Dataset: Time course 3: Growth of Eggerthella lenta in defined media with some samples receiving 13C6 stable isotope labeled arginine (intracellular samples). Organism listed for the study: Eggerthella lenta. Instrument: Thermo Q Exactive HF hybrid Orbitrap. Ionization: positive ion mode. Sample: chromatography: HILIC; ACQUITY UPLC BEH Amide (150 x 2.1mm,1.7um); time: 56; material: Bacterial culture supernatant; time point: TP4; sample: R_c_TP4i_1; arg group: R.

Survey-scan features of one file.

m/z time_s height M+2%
154.9904 74 4.4e5 -
99.5124 74 4.2e5 -
103.9557 75 3.2e6 -
259.0168 75 2.2e6 -
217.9902 75 1.8e6 -
169.1701 78 5.6e5 -
98.5121 78 1.6e6 -
98.0965 78 1.1e6 -
118.0652 78 5.2e6 -
214.0705 78 5.1e5 -
338.2176 78 4.8e5 -
382.2439 80 7.8e5 -
244.1911 80 5.3e6 -
226.1804 80 3.2e6 -
250.9729 80 1.6e6 11
396.9031 80 6.6e5 12
289.2488 80 6.3e5 -
426.2700 81 6.4e5 -
114.0915 81 2.6e7 -
158.0272 81 7.6e6 -
103.9557 81 2.6e6 -
230.1754 83 1.2e6 -
212.1649 83 1.1e6 -
72.0809 83 1.4e6 -
74.0965 83 3.0e7 -
158.0271 83 8.0e6 -
98.5121 84 1.6e6 -
72.0809 84 1.3e6 -
210.1968 84 1.0e6 -
216.1595 85 1.1e6 -
198.1491 85 1.1e6 -
118.0652 87 5.1e6 -
113.9638 87 4.4e6 -
116.1071 87 6.2e5 -
184.1335 89 9.8e5 -
202.1437 89 6.7e5 -
97.9689 90 9.0e6 -
98.5121 90 1.6e6 -
74.0965 91 2.7e7 -
103.9557 92 2.2e6 -
98.5121 95 1.4e6 -
170.1177 96 4.0e6 -
188.1283 96 2.0e6 -
233.1862 96 7.9e5 -
124.1122 96 5.3e5 -
158.0272 99 6.4e6 -
195.1230 99 5.0e6 2
240.1809 99 5.7e5 -
74.0965 100 2.7e7 -
118.0652 100 4.5e6 -
198.1854 100 1.3e7 -
151.0967 100 1.5e6 -
223.9885 100 1.1e6 -
92.0370 100 4.9e5 -
168.1233 100 4.6e5 -
100.9321 100 4.3e5 -
97.9690 102 7.7e6 -
158.0272 103 7.6e6 -
239.1492 103 5.4e6 -
256.1758 103 2.9e6 -
72.0809 103 1.1e6 -
290.1964 103 6.2e5 -
284.2070 103 4.6e5 -
332.3161 103 4.4e5 -
103.9557 105 1.9e6 -
156.1021 105 1.0e6 -
174.1127 105 5.5e5 -
300.2020 106 9.9e6 2
139.0504 106 4.0e6 -
283.1754 106 2.6e6 -
121.0398 106 2.5e6 -
256.3002 106 2.3e6 -
74.0965 107 2.5e7 -
98.5121 108 1.2e6 -
74.0966 108 1.7e7 -
344.2282 110 2.8e6 3
72.0809 112 9.9e5 -
158.0272 113 6.0e6 -
118.0652 113 4.4e6 -
103.9557 113 1.7e6 -
98.5121 113 1.2e6 -
388.2545 113 1.1e6 -
122.0966 114 2.3e6 -
74.0966 115 2.1e7 -
432.2809 117 5.8e5 -
132.1021 117 2.4e6 -
72.0809 117 9.2e5 -
74.0965 118 2.1e7 -
230.2481 118 1.3e6 -
158.0272 119 5.8e6 -
142.0864 119 7.0e5 -
97.9689 122 7.2e6 -
103.9556 122 1.6e6 -
158.0272 123 6.0e6 -
98.5121 123 1.1e6 -
199.9755 126 3.5e6 11
158.9489 126 9.2e5 -
299.9129 126 8.4e5 12
97.9688 129 5.8e6 -
158.0271 129 5.5e6 -
